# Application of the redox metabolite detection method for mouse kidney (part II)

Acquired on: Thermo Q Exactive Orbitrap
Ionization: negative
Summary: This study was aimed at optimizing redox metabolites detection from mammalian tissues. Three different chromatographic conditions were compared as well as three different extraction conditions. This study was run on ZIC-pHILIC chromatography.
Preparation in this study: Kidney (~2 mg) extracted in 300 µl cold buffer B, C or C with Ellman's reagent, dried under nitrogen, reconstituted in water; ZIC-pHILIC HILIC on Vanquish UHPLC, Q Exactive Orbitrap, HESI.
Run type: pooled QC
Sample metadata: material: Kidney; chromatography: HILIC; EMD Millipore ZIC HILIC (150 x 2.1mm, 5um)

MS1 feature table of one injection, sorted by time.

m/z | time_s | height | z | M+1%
159.066 | 155 | 6.6e4 | - | -
173.082 | 155 | 5.9e4 | - | -
224.022 | 155 | 4.7e4 | - | -
413.942 | 156 | 5.0e4 | - | -
382.985 | 157 | 1.7e5 | - | -
71.014 | 158 | 9.5e4 | - | -
212.002 | 158 | 4.8e4 | - | -
101.024 | 159 | 2.2e5 | - | -
149.000 | 159 | 1.6e5 | - | -
127.040 | 159 | 7.5e4 | - | -
146.025 | 159 | 7.1e4 | - | -
193.070 | 159 | 5.6e4 | - | -
185.009 | 161 | 4.6e5 | - | -
173.118 | 161 | 1.2e5 | - | -
112.999 | 161 | 8.2e4 | - | -
113.024 | 161 | 7.8e4 | - | -
256.046 | 161 | 7.3e4 | - | -
115.004 | 161 | 6.6e4 | - | -
90.010 | 161 | 6.3e4 | - | -
156.940 | 161 | 5.9e4 | - | -
220.887 | 161 | 5.8e4 | - | -
762.513 | 161 | 5.0e4 | - | -
282.008 | 161 | 4.9e4 | - | -
151.076 | 161 | 4.8e4 | - | -
187.097 | 162 | 7.6e4 | - | -
133.014 | 162 | 6.0e4 | - | -
96.999 | 162 | 5.6e4 | - | -
191.129 | 162 | 5.4e4 | - | -
227.129 | 162 | 5.0e4 | - | -
238.045 | 163 | 8.7e4 | - | -
131.071 | 164 | 2.4e5 | - | -
99.045 | 164 | 8.4e4 | - | -
148.988 | 164 | 7.9e4 | - | -
103.040 | 164 | 7.1e4 | - | -
192.067 | 165 | 4.7e5 | - | -
210.023 | 165 | 7.9e4 | - | -
184.968 | 165 | 5.9e4 | - | -
114.020 | 165 | 5.2e4 | - | -
236.048 | 167 | 2.8e5 | - | -
171.998 | 167 | 2.2e5 | - | -
261.937 | 167 | 1.6e5 | - | -
232.925 | 167 | 1.2e5 | - | -
181.991 | 167 | 9.6e4 | - | -
74.991 | 167 | 9.4e4 | - | -
266.151 | 167 | 5.7e4 | - | -
127.897 | 167 | 5.0e4 | - | -
116.929 | 167 | 4.7e4 | - | -
92.022 | 168 | 5.8e4 | - | -
122.025 | 168 | 5.7e4 | - | -
150.001 | 168 | 5.0e4 | - | -
294.135 | 168 | 5.0e4 | - | -
182.931 | 168 | 4.8e4 | - | -
183.077 | 168 | 4.7e4 | - | -
147.020 | 170 | 5.4e5 | - | -
122.002 | 170 | 2.6e5 | - | -
248.096 | 170 | 1.6e5 | - | -
157.051 | 170 | 9.3e4 | - | -
220.147 | 170 | 6.4e4 | - | -
310.877 | 170 | 4.9e4 | - | -
452.278 | 170 | 4.7e4 | - | -
310.003 | 171 | 1.4e5 | - | -
145.123 | 171 | 8.2e4 | - | -
204.051 | 173 | 2.2e5 | - | -
397.947 | 173 | 1.1e5 | - | -
83.014 | 173 | 7.6e4 | - | -
143.035 | 173 | 7.1e4 | - | -
153.067 | 173 | 7.0e4 | - | -
133.066 | 173 | 6.2e4 | - | -
398.102 | 173 | 5.3e4 | - | -
163.076 | 173 | 4.9e4 | - | -
428.112 | 174 | 4.5e5 | - | -
246.992 | 174 | 4.3e5 | 1 | 8
297.098 | 174 | 4.0e5 | 1 | 14
156.067 | 174 | 2.1e5 | - | -
430.109 | 174 | 1.4e5 | 1 | 21
149.000 | 174 | 1.1e5 | - | -
249.170 | 174 | 7.8e4 | - | -
141.056 | 174 | 7.4e4 | - | -
221.155 | 174 | 6.0e4 | - | -
239.201 | 174 | 5.9e4 | - | -
764.530 | 174 | 5.4e4 | - | -
425.102 | 174 | 5.2e4 | - | -
765.572 | 174 | 5.2e4 | - | -
182.009 | 174 | 4.9e4 | - | -
240.871 | 174 | 4.9e4 | - | -
163.062 | 176 | 1.0e5 | - | -
172.142 | 176 | 6.7e4 | - | -
107.050 | 176 | 4.8e4 | - | -
280.207 | 176 | 4.7e4 | - | -
93.018 | 176 | 4.7e4 | - | -
147.020 | 177 | 5.2e5 | - | -
149.994 | 177 | 1.1e5 | - | -
429.115 | 177 | 9.5e4 | - | -
113.061 | 177 | 9.4e4 | - | -
148.987 | 177 | 8.0e4 | - | -
175.025 | 177 | 7.9e4 | - | -
112.999 | 177 | 7.5e4 | - | -
187.097 | 177 | 6.6e4 | - | -
103.040 | 177 | 6.5e4 | - | -
276.931 | 177 | 5.9e4 | - | -
